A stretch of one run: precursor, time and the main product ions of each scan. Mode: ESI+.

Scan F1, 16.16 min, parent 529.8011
BEGIN PEAKS
[184.1340, 100%]
[258.1830, 4%]
[452.3930, 3%]
[511.4830, 24%]
END PEAKS

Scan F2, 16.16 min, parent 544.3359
BEGIN PEAKS
[86.1031, 10%]
[87.0641, 3%]
[89.0480, 3%]
[105.0680, 20%]
[106.0841, 4%]
[133.0290, 4%]
[146.9790, 7%]
[184.0560, 57%]
[291.3270, 3%]
[341.3181, 4%]
[486.2820, 19%]
[487.2740, 100%]
[528.3660, 10%]
END PEAKS

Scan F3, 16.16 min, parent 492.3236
BEGIN PEAKS
[81.0310, 3%]
[95.0881, 3%]
[97.0471, 5%]
[102.0270, 3%]
[109.1120, 6%]
[123.1120, 11%]
[135.1781, 4%]
[146.9541, 86%]
[147.9521, 8%]
[176.8880, 4%]
[184.0571, 5%]
[246.1020, 3%]
[284.7750, 5%]
[307.0500, 4%]
[308.1820, 8%]
[346.3251, 8%]
[347.3270, 100%]
[363.1801, 23%]
[364.1070, 61%]
[365.7220, 3%]
[369.1990, 4%]
[419.1050, 6%]
[420.2410, 33%]
[447.2500, 3%]
[449.3200, 19%]
[457.4680, 3%]
[475.3950, 7%]
[476.3451, 14%]
END PEAKS

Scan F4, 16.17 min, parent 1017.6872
BEGIN PEAKS
[104.1220, 89%]
[105.0680, 18%]
[106.0201, 3%]
[184.0560, 100%]
[185.0380, 23%]
[186.0011, 7%]
[258.0540, 3%]
[479.2570, 6%]
[480.4221, 5%]
[485.3270, 6%]
[496.3780, 21%]
[497.3930, 36%]
[498.3790, 23%]
[504.3160, 5%]
[505.4130, 7%]
[506.3130, 7%]
[522.4060, 22%]
[523.3431, 32%]
[524.4430, 20%]
END PEAKS

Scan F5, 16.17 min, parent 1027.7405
BEGIN PEAKS
[86.0551, 13%]
[104.0711, 100%]
[105.0360, 27%]
[184.1440, 99%]
[185.1221, 23%]
[186.0440, 13%]
[202.9210, 12%]
[206.1070, 6%]
[261.9391, 9%]
[478.3260, 6%]
[479.3810, 5%]
[480.2851, 6%]
[481.2461, 5%]
[492.3481, 15%]
[496.4131, 11%]
[497.3740, 37%]
[498.3451, 27%]
[499.3401, 15%]
[511.4380, 7%]
[513.3541, 6%]
[513.7300, 8%]
[529.4780, 13%]
[530.3760, 11%]
[530.7000, 9%]
[531.3870, 17%]
[532.3361, 10%]
[532.6470, 8%]
[924.6390, 7%]
END PEAKS

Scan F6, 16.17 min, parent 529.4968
BEGIN PEAKS
[105.9330, 30%]
[183.8790, 82%]
[258.2420, 19%]
[452.5330, 9%]
[511.5420, 65%]
[529.4890, 100%]
END PEAKS

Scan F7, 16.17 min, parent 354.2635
BEGIN PEAKS
[56.9941, 56%]
[58.9740, 23%]
[71.0421, 100%]
[73.0250, 84%]
[83.0370, 6%]
[84.0920, 6%]
[85.0380, 49%]
[87.0460, 30%]
[88.0240, 10%]
[96.9930, 13%]
[98.9710, 7%]
[100.0750, 7%]
[101.0480, 7%]
[103.1430, 17%]
[111.1090, 7%]
[117.0820, 11%]
[121.0341, 14%]
[127.1440, 5%]
[144.9370, 5%]
[151.0850, 7%]
[166.1831, 6%]
[211.2050, 7%]
[262.0910, 5%]
[273.2480, 5%]
[283.1291, 5%]
[319.2901, 9%]
[336.1990, 9%]
[337.1241, 7%]
END PEAKS

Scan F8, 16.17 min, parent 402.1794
BEGIN PEAKS
[57.0380, 10%]
[73.0090, 19%]
[91.0900, 11%]
[99.0611, 48%]
[100.0030, 23%]
[123.1480, 10%]
[128.9641, 13%]
[148.9910, 30%]
[150.0460, 19%]
[167.0540, 21%]
[168.0120, 10%]
[171.1351, 100%]
[185.1050, 10%]
[221.0540, 42%]
[222.0310, 54%]
[224.9691, 90%]
[226.0331, 89%]
[227.0370, 17%]
[227.9750, 20%]
[239.1900, 52%]
[240.0570, 87%]
[282.0840, 12%]
[295.0910, 21%]
[296.0920, 75%]
[299.0210, 17%]
[300.0320, 36%]
[311.1920, 12%]
[314.1470, 25%]
END PEAKS

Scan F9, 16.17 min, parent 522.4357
BEGIN PEAKS
[86.8990, 9%]
[98.9800, 3%]
[103.9410, 25%]
[105.8931, 43%]
[125.8560, 13%]
[184.0660, 56%]
[199.2080, 3%]
[240.2041, 3%]
[258.1950, 50%]
[265.3300, 3%]
[445.3670, 23%]
[504.4670, 100%]
END PEAKS

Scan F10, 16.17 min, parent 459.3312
BEGIN PEAKS
[56.9440, 5%]
[73.0260, 4%]
[81.0790, 4%]
[83.0650, 5%]
[89.0460, 4%]
[91.0681, 4%]
[95.0880, 7%]
[97.1281, 4%]
[117.0830, 18%]
[146.9341, 23%]
[149.0000, 16%]
[159.0470, 6%]
[167.0251, 13%]
[221.0940, 17%]
[225.0560, 25%]
[227.1451, 4%]
[238.9570, 12%]
[239.2970, 7%]
[247.2360, 4%]
[265.2670, 9%]
[281.1150, 4%]
[295.1050, 6%]
[298.9691, 17%]
[313.2910, 27%]
[339.2200, 6%]
[381.3420, 92%]
[403.2270, 14%]
[459.3310, 100%]
END PEAKS

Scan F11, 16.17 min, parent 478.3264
BEGIN PEAKS
[86.0711, 100%]
[95.0590, 8%]
[124.9120, 17%]
[149.0120, 17%]
[151.0420, 9%]
[163.0461, 30%]
[166.9710, 17%]
[168.9810, 13%]
[180.9070, 9%]
[184.0620, 10%]
[221.1080, 18%]
[222.1840, 10%]
[223.0981, 18%]
[225.0300, 20%]
[227.0370, 22%]
[239.0750, 30%]
[240.1380, 11%]
[241.0560, 20%]
[295.1370, 14%]
[297.1640, 20%]
[298.9901, 15%]
[300.9960, 28%]
[337.2310, 46%]
[371.0960, 36%]
[381.3210, 14%]
[383.2801, 60%]
[419.3221, 93%]
[435.2281, 11%]
END PEAKS

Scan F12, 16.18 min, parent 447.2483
BEGIN PEAKS
[56.9880, 4%]
[71.0380, 4%]
[73.0180, 5%]
[91.1190, 4%]
[99.1350, 4%]
[132.9990, 3%]
[148.9671, 23%]
[164.9830, 12%]
[167.0040, 4%]
[301.2340, 100%]
[319.0990, 23%]
[327.1331, 4%]
[328.1511, 11%]
[358.9601, 3%]
[361.0230, 13%]
[374.2550, 9%]
[430.0540, 4%]
END PEAKS

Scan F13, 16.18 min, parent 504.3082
BEGIN PEAKS
[69.0880, 2%]
[70.9660, 5%]
[81.1050, 2%]
[83.1100, 3%]
[86.0640, 100%]
[95.1100, 3%]
[121.0881, 3%]
[123.1531, 3%]
[125.0011, 12%]
[163.0190, 22%]
[181.0750, 9%]
[184.0190, 7%]
[265.1750, 4%]
[309.1591, 3%]
[363.3210, 3%]
[445.2900, 82%]
END PEAKS

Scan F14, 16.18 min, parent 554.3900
BEGIN PEAKS
[71.0770, 4%]
[86.1161, 14%]
[86.9830, 5%]
[89.0471, 25%]
[104.0990, 76%]
[105.0950, 23%]
[106.0670, 11%]
[125.1021, 4%]
[133.1150, 26%]
[134.1610, 4%]
[147.0410, 7%]
[148.9010, 5%]
[177.0880, 6%]
[184.1221, 24%]
[223.0090, 5%]
[239.1541, 5%]
[255.1131, 38%]
[283.0700, 5%]
[313.8940, 6%]
[494.3570, 29%]
[495.3370, 100%]
[496.2610, 4%]
[501.4080, 10%]
[511.3890, 5%]
[522.3950, 6%]
[529.3870, 6%]
[530.3760, 4%]
[536.2690, 5%]
END PEAKS

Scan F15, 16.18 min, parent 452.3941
BEGIN PEAKS
[56.9880, 14%]
[69.0300, 10%]
[71.0640, 23%]
[73.0221, 7%]
[81.0801, 7%]
[83.0641, 10%]
[85.0330, 18%]
[87.0300, 6%]
[88.0800, 7%]
[88.9730, 29%]
[95.1230, 9%]
[97.1230, 7%]
[103.1350, 5%]
[123.0401, 6%]
[125.0330, 38%]
[133.0370, 23%]
[135.0581, 5%]
[141.0200, 5%]
[142.1730, 5%]
[149.0040, 8%]
[163.0220, 62%]
[177.0710, 8%]
[181.0630, 17%]
[235.1641, 9%]
[239.1600, 18%]
[316.3390, 16%]
[435.2480, 7%]
[452.3980, 100%]
END PEAKS

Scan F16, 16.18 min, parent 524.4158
BEGIN PEAKS
[184.2070, 100%]
[185.0450, 49%]
[186.0010, 33%]
[341.3581, 4%]
[447.3560, 2%]
[506.4190, 25%]
END PEAKS

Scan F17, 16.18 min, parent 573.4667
BEGIN PEAKS
[86.0440, 6%]
[87.0990, 6%]
[88.9940, 46%]
[90.0230, 11%]
[90.9430, 6%]
[104.0571, 58%]
[105.0980, 11%]
[109.0860, 5%]
[119.0070, 6%]
[120.9700, 5%]
[132.9800, 40%]
[134.0401, 22%]
[135.1020, 19%]
[165.0530, 4%]
[177.0571, 11%]
[178.2240, 7%]
[180.1470, 5%]
[184.0130, 100%]
[185.0880, 25%]
[221.0810, 5%]
[247.3040, 4%]
[291.3270, 5%]
[330.2361, 4%]
[373.0261, 6%]
[374.2031, 10%]
[470.2930, 20%]
[517.2880, 6%]
[555.3441, 22%]
END PEAKS

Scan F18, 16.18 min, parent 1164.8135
BEGIN PEAKS
[85.9380, 16%]
[104.1220, 100%]
[184.0520, 86%]
[230.1420, 7%]
[330.3671, 7%]
[459.2950, 19%]
[485.1180, 27%]
[485.4760, 8%]
[486.2710, 17%]
[490.3671, 7%]
[491.2261, 21%]
[497.3491, 12%]
[520.8510, 6%]
[529.4081, 15%]
[544.2000, 8%]
[551.3600, 34%]
[583.1901, 45%]
[634.5250, 13%]
[635.3560, 9%]
[636.4200, 8%]
[642.3980, 8%]
[928.3930, 7%]
[993.4020, 6%]
[1024.5370, 7%]
[1057.0610, 6%]
[1067.5500, 6%]
[1103.7421, 8%]
[1109.6610, 8%]
END PEAKS

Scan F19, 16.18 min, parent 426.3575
BEGIN PEAKS
[57.0420, 7%]
[57.9791, 8%]
[58.9440, 8%]
[59.9770, 10%]
[71.0540, 9%]
[73.9040, 8%]
[80.9290, 11%]
[84.9960, 100%]
[86.0060, 10%]
[88.1081, 10%]
[88.9181, 7%]
[95.0950, 7%]
[101.0250, 13%]
[109.0890, 7%]
[133.0530, 9%]
[142.0831, 10%]
[201.9440, 11%]
[210.0231, 10%]
[219.1480, 6%]
[228.9700, 34%]
[265.2041, 12%]
[271.0121, 22%]
[283.1161, 8%]
[366.9820, 7%]
[367.3841, 20%]
[390.4021, 10%]
[408.2080, 8%]
[409.2831, 10%]
END PEAKS

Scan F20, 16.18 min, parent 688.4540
BEGIN PEAKS
[71.0010, 3%]
[86.0940, 14%]
[89.0551, 10%]
[104.0280, 4%]
[124.9430, 2%]
[133.0670, 6%]
[147.0050, 3%]
[177.0510, 2%]
[183.9930, 100%]
[185.0250, 3%]
[192.0460, 2%]
[432.0390, 2%]
[493.2580, 2%]
[503.7530, 2%]
[505.4060, 59%]
[629.4470, 45%]
[653.4261, 2%]
END PEAKS

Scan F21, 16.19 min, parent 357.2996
BEGIN PEAKS
[57.0231, 53%]
[66.9861, 25%]
[68.9901, 41%]
[71.0480, 19%]
[73.0381, 52%]
[81.0441, 58%]
[83.0770, 45%]
[91.0330, 48%]
[93.0600, 19%]
[95.0740, 76%]
[97.0421, 46%]
[99.0770, 18%]
[107.1250, 29%]
[111.0760, 36%]
[121.1530, 80%]
[123.1390, 24%]
[135.0840, 83%]
[137.1141, 22%]
[139.0850, 19%]
[149.0970, 40%]
[165.0361, 17%]
[177.0581, 17%]
[247.2250, 61%]
[265.2820, 71%]
[285.1561, 17%]
[286.9141, 38%]
[287.2220, 25%]
[339.2160, 100%]
END PEAKS

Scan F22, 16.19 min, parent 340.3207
BEGIN PEAKS
[57.0471, 3%]
[283.3230, 100%]
END PEAKS

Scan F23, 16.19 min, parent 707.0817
BEGIN PEAKS
[68.8960, 5%]
[83.9121, 4%]
[87.1001, 6%]
[111.9650, 11%]
[114.8961, 4%]
[124.1420, 3%]
[130.0030, 100%]
[177.1121, 4%]
[184.0951, 36%]
[185.1031, 8%]
[211.0690, 3%]
[303.2251, 4%]
[308.2891, 3%]
[310.3560, 4%]
[320.7250, 3%]
[326.9400, 3%]
[350.7480, 4%]
[376.4160, 3%]
[439.2281, 3%]
[446.8720, 4%]
[506.0940, 5%]
[522.6100, 6%]
[539.1400, 3%]
[544.2050, 6%]
[581.7831, 4%]
[621.1580, 3%]
[659.0100, 3%]
[690.2531, 16%]
END PEAKS

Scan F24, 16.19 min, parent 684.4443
BEGIN PEAKS
[73.0260, 5%]
[104.0120, 3%]
[119.0730, 9%]
[120.1300, 2%]
[148.9940, 3%]
[167.0750, 2%]
[184.0831, 100%]
[221.0630, 2%]
[222.0880, 5%]
[225.0840, 4%]
[238.9960, 6%]
[284.9420, 4%]
[298.9561, 3%]
[341.0601, 4%]
[355.0530, 9%]
[359.0230, 20%]
[429.0740, 11%]
[485.1820, 2%]
[550.4240, 6%]
[650.4221, 4%]
END PEAKS

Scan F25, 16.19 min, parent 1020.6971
BEGIN PEAKS
[86.0850, 13%]
[104.1141, 85%]
[124.9780, 4%]
[147.0480, 5%]
[184.1351, 100%]
[184.9920, 27%]
[185.7971, 12%]
[203.0281, 10%]
[388.8331, 5%]
[479.2761, 13%]
[480.2071, 8%]
[485.2220, 32%]
[486.1840, 14%]
[496.3800, 21%]
[497.2820, 17%]
[498.2660, 30%]
[499.2251, 23%]
[505.4020, 8%]
[506.6080, 7%]
[522.2460, 9%]
[522.5650, 10%]
[523.3541, 18%]
[524.4420, 27%]
[525.4150, 10%]
[544.3651, 13%]
[545.2760, 11%]
[623.1680, 7%]
[917.4860, 7%]
END PEAKS

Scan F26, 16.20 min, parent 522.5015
BEGIN PEAKS
[105.1100, 100%]
[125.8430, 7%]
[184.0660, 30%]
[258.2440, 18%]
[339.4220, 26%]
[445.4300, 8%]
[504.4900, 59%]
END PEAKS

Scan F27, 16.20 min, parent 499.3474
BEGIN PEAKS
[59.9201, 3%]
[71.0910, 4%]
[87.0330, 5%]
[89.1021, 8%]
[102.1280, 4%]
[104.0471, 97%]
[105.1401, 46%]
[106.1330, 23%]
[109.0550, 2%]
[124.0941, 2%]
[133.0520, 8%]
[158.9780, 3%]
[184.0730, 100%]
[185.0930, 55%]
[186.0850, 81%]
[187.1010, 15%]
[258.0840, 2%]
[259.0680, 2%]
[314.2970, 3%]
[358.3000, 3%]
[392.2771, 2%]
[419.2010, 13%]
[422.3250, 3%]
[438.0681, 6%]
[439.2541, 3%]
[479.4420, 3%]
[481.4091, 34%]
END PEAKS

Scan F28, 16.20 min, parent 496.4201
BEGIN PEAKS
[104.0340, 3%]
[184.2250, 100%]
[258.1771, 6%]
[313.3451, 9%]
[419.3320, 3%]
[478.4740, 28%]
END PEAKS

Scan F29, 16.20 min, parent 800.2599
BEGIN PEAKS
[92.9100, 10%]
[94.9990, 35%]
[98.9601, 13%]
[104.1080, 17%]
[109.1311, 18%]
[112.0700, 8%]
[113.0600, 8%]
[141.0290, 9%]
[147.0880, 10%]
[159.1331, 10%]
[161.1111, 13%]
[168.1510, 11%]
[182.0940, 9%]
[183.9960, 20%]
[222.1870, 9%]
[236.2561, 12%]
[238.2870, 13%]
[246.2530, 14%]
[260.1551, 9%]
[261.2350, 10%]
[262.2321, 8%]
[266.0951, 12%]
[278.2361, 90%]
[286.0961, 24%]
[304.2340, 100%]
[322.1540, 40%]
[659.4220, 10%]
[740.2380, 9%]
END PEAKS

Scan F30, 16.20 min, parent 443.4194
BEGIN PEAKS
[61.9140, 7%]
[69.0270, 5%]
[73.0551, 6%]
[81.0480, 9%]
[85.0691, 7%]
[91.0280, 5%]
[95.1060, 5%]
[97.0891, 5%]
[102.0431, 5%]
[123.1220, 9%]
[135.0410, 5%]
[149.0320, 16%]
[167.0440, 10%]
[221.0850, 30%]
[238.9931, 55%]
[267.2421, 5%]
[283.1710, 6%]
[285.2050, 21%]
[286.2080, 13%]
[299.0131, 14%]
[301.3141, 6%]
[303.2800, 12%]
[341.3021, 30%]
[342.3080, 60%]
[343.3751, 100%]
[383.3120, 19%]
[387.2791, 6%]
[425.3810, 8%]
END PEAKS

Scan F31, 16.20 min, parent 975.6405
BEGIN PEAKS
[184.0690, 100%]
[201.9660, 23%]
[256.0941, 17%]
[277.0790, 16%]
[341.2520, 23%]
[459.3130, 33%]
[464.0100, 25%]
[464.3620, 17%]
[481.3740, 22%]
[482.5081, 25%]
[485.1230, 35%]
[486.2480, 20%]
[492.2080, 40%]
[492.6550, 18%]
[504.1000, 19%]
[518.2220, 32%]
[519.3520, 73%]
[522.2880, 28%]
[522.6910, 27%]
[523.2530, 37%]
[524.4001, 72%]
[551.4110, 18%]
[585.3250, 17%]
[662.5280, 25%]
[704.8040, 39%]
[715.8221, 48%]
[772.6290, 26%]
[776.4280, 18%]
END PEAKS

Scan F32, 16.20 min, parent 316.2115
BEGIN PEAKS
[54.9620, 7%]
[56.9611, 15%]
[57.9560, 5%]
[66.9891, 4%]
[69.0010, 5%]
[71.0730, 7%]
[80.9840, 12%]
[83.0840, 6%]
[85.0411, 9%]
[91.0240, 5%]
[102.0590, 40%]
[109.0780, 6%]
[121.0631, 8%]
[123.0870, 20%]
[140.0481, 6%]
[150.0180, 7%]
[151.0961, 5%]
[159.0701, 14%]
[175.9530, 16%]
[184.1770, 4%]
[195.1081, 5%]
[203.2390, 5%]
[216.1280, 100%]
[227.0650, 9%]
[245.1871, 5%]
[260.0760, 9%]
[298.1471, 5%]
[316.2161, 97%]
END PEAKS

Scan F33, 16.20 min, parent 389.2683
BEGIN PEAKS
[54.9500, 7%]
[56.9510, 13%]
[66.9390, 12%]
[69.0340, 40%]
[81.0730, 23%]
[90.9930, 11%]
[93.0001, 17%]
[102.1361, 11%]
[106.9990, 9%]
[109.1131, 13%]
[111.0511, 15%]
[118.9930, 10%]
[121.1000, 9%]
[123.1120, 26%]
[128.9890, 8%]
[133.0880, 7%]
[143.0160, 11%]
[145.0910, 7%]
[147.0241, 8%]
[148.9890, 100%]
[167.0150, 15%]
[193.1331, 7%]
[202.0980, 23%]
[216.2260, 11%]
[227.0370, 7%]
[302.2610, 8%]
[333.1660, 18%]
[371.2331, 7%]
END PEAKS

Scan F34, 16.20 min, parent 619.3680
BEGIN PEAKS
[86.0790, 14%]
[87.0390, 3%]
[89.1000, 5%]
[94.9811, 2%]
[104.9920, 3%]
[115.0550, 3%]
[121.1341, 4%]
[123.1140, 4%]
[133.1091, 5%]
[184.0961, 20%]
[202.0470, 8%]
[275.2660, 3%]
[291.2120, 3%]
[306.9501, 4%]
[317.1351, 3%]
[346.2650, 6%]
[357.1340, 3%]
[429.1640, 3%]
[470.2210, 7%]
[479.3670, 3%]
[492.3701, 100%]
[551.4180, 59%]
[552.1600, 3%]
[561.0331, 3%]
[561.7321, 2%]
[565.5050, 5%]
[583.5190, 3%]
[601.3120, 5%]
END PEAKS

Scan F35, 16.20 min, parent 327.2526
BEGIN PEAKS
[56.9560, 100%]
[57.9530, 23%]
[66.9951, 13%]
[69.0981, 10%]
[70.9430, 10%]
[72.9880, 9%]
[81.0130, 16%]
[89.0691, 24%]
[90.0170, 10%]
[95.0730, 10%]
[99.0140, 17%]
[109.0640, 14%]
[111.1220, 13%]
[123.1370, 9%]
[127.1510, 28%]
[128.1060, 23%]
[143.0890, 8%]
[145.0300, 8%]
[202.1260, 8%]
[221.1020, 68%]
[225.0200, 24%]
[238.9740, 89%]
[271.1320, 13%]
[272.0021, 8%]
[293.1800, 9%]
[310.3441, 16%]
[311.1820, 13%]
[313.1530, 20%]
END PEAKS

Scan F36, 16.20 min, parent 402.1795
BEGIN PEAKS
[57.0490, 10%]
[73.0090, 16%]
[99.0620, 31%]
[102.1260, 11%]
[133.0121, 11%]
[149.0170, 25%]
[150.9700, 14%]
[167.0560, 19%]
[168.9970, 21%]
[171.0960, 43%]
[172.0101, 32%]
[201.9991, 11%]
[221.0681, 25%]
[223.0700, 53%]
[225.1280, 65%]
[226.0661, 29%]
[226.9521, 100%]
[229.1250, 12%]
[239.1070, 42%]
[240.1290, 20%]
[241.0421, 58%]
[295.1290, 22%]
[296.1430, 11%]
[297.0780, 72%]
[298.9980, 14%]
[301.1500, 37%]
[312.1930, 10%]
[315.1750, 12%]
END PEAKS

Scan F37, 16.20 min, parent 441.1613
BEGIN PEAKS
[62.0650, 6%]
[159.1561, 5%]
[301.3670, 17%]
[340.4130, 28%]
[341.3970, 100%]
[381.3970, 5%]
[385.4060, 4%]
END PEAKS

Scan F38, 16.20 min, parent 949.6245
BEGIN PEAKS
[104.0450, 74%]
[145.1200, 10%]
[184.0111, 86%]
[199.1700, 13%]
[201.1171, 20%]
[219.1620, 9%]
[251.0350, 17%]
[313.1611, 14%]
[401.2850, 9%]
[417.2921, 9%]
[459.3860, 25%]
[478.3611, 21%]
[492.1771, 13%]
[496.2700, 100%]
[519.3190, 10%]
[544.6050, 11%]
[602.4970, 16%]
[603.3620, 10%]
[629.3450, 16%]
[636.1121, 12%]
[646.9750, 9%]
[656.7670, 9%]
[684.8670, 10%]
[691.4320, 11%]
[731.1980, 16%]
[825.7780, 9%]
[885.0570, 10%]
[889.4750, 11%]
END PEAKS

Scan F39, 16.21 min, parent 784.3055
BEGIN PEAKS
[81.0710, 9%]
[86.0900, 8%]
[95.0970, 11%]
[102.1040, 5%]
[104.1060, 9%]
[109.1380, 9%]
[110.9551, 8%]
[123.0761, 6%]
[163.1720, 4%]
[179.1861, 3%]
[183.2091, 4%]
[184.0271, 100%]
[196.9901, 4%]
[201.0071, 14%]
[202.0360, 11%]
[228.0590, 4%]
[264.2971, 4%]
[288.2870, 7%]
[292.2381, 6%]
[306.2350, 16%]
[310.2981, 60%]
[310.8201, 3%]
[323.9950, 4%]
[328.2570, 7%]
[328.7650, 8%]
[402.2541, 4%]
[428.2581, 4%]
[428.9420, 5%]
END PEAKS

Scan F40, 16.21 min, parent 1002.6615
BEGIN PEAKS
[104.0850, 88%]
[146.8970, 24%]
[163.1481, 11%]
[183.9461, 13%]
[202.1281, 21%]
[208.9150, 18%]
[260.0981, 15%]
[339.2830, 11%]
[402.2150, 9%]
[429.3210, 14%]
[470.4970, 17%]
[485.2991, 100%]
[504.9110, 13%]
[523.4280, 9%]
[544.2010, 64%]
[544.5140, 15%]
[545.0750, 14%]
[550.0770, 13%]
[557.8360, 10%]
[568.6241, 20%]
[634.8900, 17%]
[654.0690, 11%]
[713.8760, 14%]
[761.1551, 10%]
[763.2050, 11%]
[771.3890, 10%]
[840.5380, 26%]
[941.2580, 42%]
END PEAKS

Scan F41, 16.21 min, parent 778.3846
BEGIN PEAKS
[142.0901, 100%]
[183.9800, 5%]
[525.2170, 3%]
[581.2731, 17%]
[637.3450, 12%]
END PEAKS

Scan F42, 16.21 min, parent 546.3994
BEGIN PEAKS
[59.9730, 2%]
[70.9820, 4%]
[86.1131, 11%]
[87.0810, 4%]
[88.0981, 19%]
[89.0800, 8%]
[105.1151, 19%]
[106.1430, 5%]
[121.1050, 3%]
[133.0620, 9%]
[146.9111, 7%]
[165.0780, 3%]
[183.7750, 4%]
[184.1160, 88%]
[186.0771, 2%]
[209.1041, 3%]
[247.1911, 3%]
[291.1700, 6%]
[340.2910, 2%]
[341.3320, 6%]
[383.3440, 2%]
[396.3630, 3%]
[403.2071, 3%]
[440.3760, 3%]
[486.3040, 20%]
[487.3420, 100%]
[528.4110, 15%]
[529.5000, 3%]
END PEAKS

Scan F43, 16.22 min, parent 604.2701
BEGIN PEAKS
[74.0610, 12%]
[81.0950, 7%]
[86.0670, 28%]
[88.9960, 14%]
[102.0330, 14%]
[104.0680, 100%]
[105.1211, 10%]
[146.9551, 8%]
[184.1821, 16%]
[213.1090, 13%]
[227.0551, 8%]
[263.0101, 31%]
[267.9220, 47%]
[293.9160, 8%]
[322.0381, 63%]
[328.8320, 7%]
[450.1960, 9%]
[460.1411, 10%]
[480.3361, 9%]
[485.3370, 50%]
[487.3040, 10%]
[514.4510, 8%]
[519.2941, 17%]
[519.7760, 8%]
[544.4320, 32%]
[546.3330, 9%]
[556.1180, 7%]
[586.2031, 8%]
END PEAKS

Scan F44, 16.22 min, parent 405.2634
BEGIN PEAKS
[57.0200, 29%]
[69.0021, 7%]
[71.0150, 29%]
[81.0390, 7%]
[85.0920, 11%]
[88.9631, 6%]
[95.0010, 8%]
[108.9490, 10%]
[113.0331, 8%]
[126.9210, 5%]
[135.0680, 10%]
[149.0420, 100%]
[151.0620, 6%]
[166.9970, 6%]
[221.1221, 5%]
[223.0650, 6%]
[225.9671, 7%]
[226.9910, 12%]
[228.0741, 6%]
[239.9890, 5%]
[241.1120, 5%]
[242.0480, 4%]
[297.1771, 4%]
[298.0770, 9%]
[302.0320, 6%]
[349.1761, 5%]
[387.0990, 4%]
[387.4060, 6%]
END PEAKS

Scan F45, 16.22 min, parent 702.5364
BEGIN PEAKS
[69.0001, 6%]
[82.9440, 7%]
[85.0120, 11%]
[86.0110, 8%]
[87.0611, 10%]
[89.0661, 82%]
[94.9670, 8%]
[119.0590, 39%]
[120.0181, 12%]
[123.1110, 7%]
[133.0270, 91%]
[142.1441, 7%]
[177.1030, 22%]
[184.0520, 100%]
[185.0770, 17%]
[213.0750, 5%]
[220.9781, 9%]
[223.0091, 7%]
[241.0060, 6%]
[301.2341, 8%]
[443.4741, 6%]
[459.4990, 10%]
[501.5720, 9%]
[503.2820, 15%]
[519.2700, 16%]
[583.2510, 10%]
[643.4820, 29%]
[666.5500, 5%]
END PEAKS

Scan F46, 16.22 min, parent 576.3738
BEGIN PEAKS
[81.0530, 5%]
[101.0900, 5%]
[104.1020, 15%]
[111.1210, 10%]
[123.0920, 8%]
[129.0490, 6%]
[133.0461, 3%]
[158.9200, 12%]
[183.8530, 7%]
[184.1770, 6%]
[185.0040, 22%]
[202.1310, 7%]
[203.1070, 9%]
[211.2301, 3%]
[285.1560, 16%]
[331.1641, 10%]
[340.3310, 5%]
[375.8010, 8%]
[381.2041, 3%]
[406.1271, 3%]
[413.3190, 100%]
[425.9361, 4%]
[427.2880, 3%]
[459.2581, 21%]
[476.3410, 6%]
[485.1610, 3%]
[506.0970, 3%]
[518.2980, 20%]
END PEAKS

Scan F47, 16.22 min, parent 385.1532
BEGIN PEAKS
[57.0040, 8%]
[72.9680, 21%]
[91.1111, 24%]
[149.0771, 25%]
[151.0010, 12%]
[167.0370, 17%]
[167.9990, 7%]
[169.0320, 12%]
[221.1040, 28%]
[222.0161, 14%]
[223.1001, 44%]
[225.0440, 65%]
[226.0300, 37%]
[227.0201, 100%]
[227.9481, 8%]
[229.1350, 9%]
[239.0560, 31%]
[241.0630, 46%]
[275.0750, 17%]
[295.0990, 10%]
[297.0860, 17%]
[298.8800, 9%]
[300.8760, 19%]
[301.2720, 13%]
[327.1200, 14%]
[331.1920, 50%]
[358.7500, 7%]
[369.2690, 19%]
END PEAKS

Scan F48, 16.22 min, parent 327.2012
BEGIN PEAKS
[44.9391, 5%]
[56.9631, 100%]
[66.9130, 10%]
[69.0001, 6%]
[71.1010, 5%]
[83.1140, 6%]
[84.9750, 4%]
[88.0431, 4%]
[89.0510, 25%]
[95.1050, 12%]
[97.0171, 7%]
[99.0400, 40%]
[109.1180, 27%]
[111.0600, 4%]
[123.0870, 4%]
[127.0920, 45%]
[133.0291, 14%]
[137.0370, 4%]
[152.9881, 5%]
[174.9980, 5%]
[177.0530, 3%]
[215.0701, 5%]
[228.0080, 3%]
[229.0851, 5%]
[233.0511, 13%]
[251.0170, 9%]
[271.0800, 6%]
[309.1520, 12%]
END PEAKS

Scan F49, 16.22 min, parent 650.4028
BEGIN PEAKS
[70.9881, 4%]
[86.1190, 7%]
[104.1370, 40%]
[119.1041, 4%]
[147.0241, 5%]
[184.0871, 100%]
[184.9930, 23%]
[225.2131, 4%]
[226.0710, 40%]
[233.1010, 3%]
[239.2221, 4%]
[246.7571, 3%]
[288.9111, 8%]
[290.1021, 4%]
[305.9540, 7%]
[339.1811, 4%]
[345.9661, 4%]
[359.1670, 4%]
[490.2010, 7%]
[490.5211, 5%]
[505.2610, 4%]
[511.4530, 23%]
[512.1201, 10%]
[521.3400, 4%]
[522.3060, 10%]
[522.6490, 4%]
[565.2530, 4%]
[633.1350, 13%]
END PEAKS

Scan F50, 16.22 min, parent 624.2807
BEGIN PEAKS
[72.9861, 6%]
[86.0830, 4%]
[91.0911, 6%]
[104.1070, 7%]
[148.9540, 22%]
[166.9930, 21%]
[184.0320, 87%]
[185.0930, 10%]
[186.1100, 6%]
[221.0491, 63%]
[223.0571, 2%]
[225.0621, 68%]
[226.9980, 9%]
[239.0030, 100%]
[281.1360, 10%]
[295.0700, 52%]
[299.0280, 40%]
[307.0490, 2%]
[313.0550, 11%]
[355.1440, 6%]
[359.0110, 4%]
[369.1000, 28%]
[578.4500, 2%]
END PEAKS

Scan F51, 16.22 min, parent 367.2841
BEGIN PEAKS
[54.9910, 2%]
[57.0100, 5%]
[58.9631, 4%]
[68.9840, 4%]
[71.0530, 3%]
[81.0550, 4%]
[83.0360, 3%]
[84.9580, 3%]
[95.0731, 5%]
[97.0730, 4%]
[109.1270, 4%]
[111.1370, 3%]
[121.1571, 3%]
[123.1121, 3%]
[128.1130, 2%]
[165.0650, 4%]
[197.0571, 100%]
[201.1260, 5%]
[255.0421, 4%]
[284.2230, 3%]
[311.2271, 18%]
[325.2261, 3%]
[349.2831, 9%]
END PEAKS

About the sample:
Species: Homo sapiens
Mass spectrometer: Orbitrap Eclipse
Preparation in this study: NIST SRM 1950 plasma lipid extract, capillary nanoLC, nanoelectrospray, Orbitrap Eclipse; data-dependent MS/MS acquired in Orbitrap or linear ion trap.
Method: MS/MS in quadrupole linear ion trap
Material: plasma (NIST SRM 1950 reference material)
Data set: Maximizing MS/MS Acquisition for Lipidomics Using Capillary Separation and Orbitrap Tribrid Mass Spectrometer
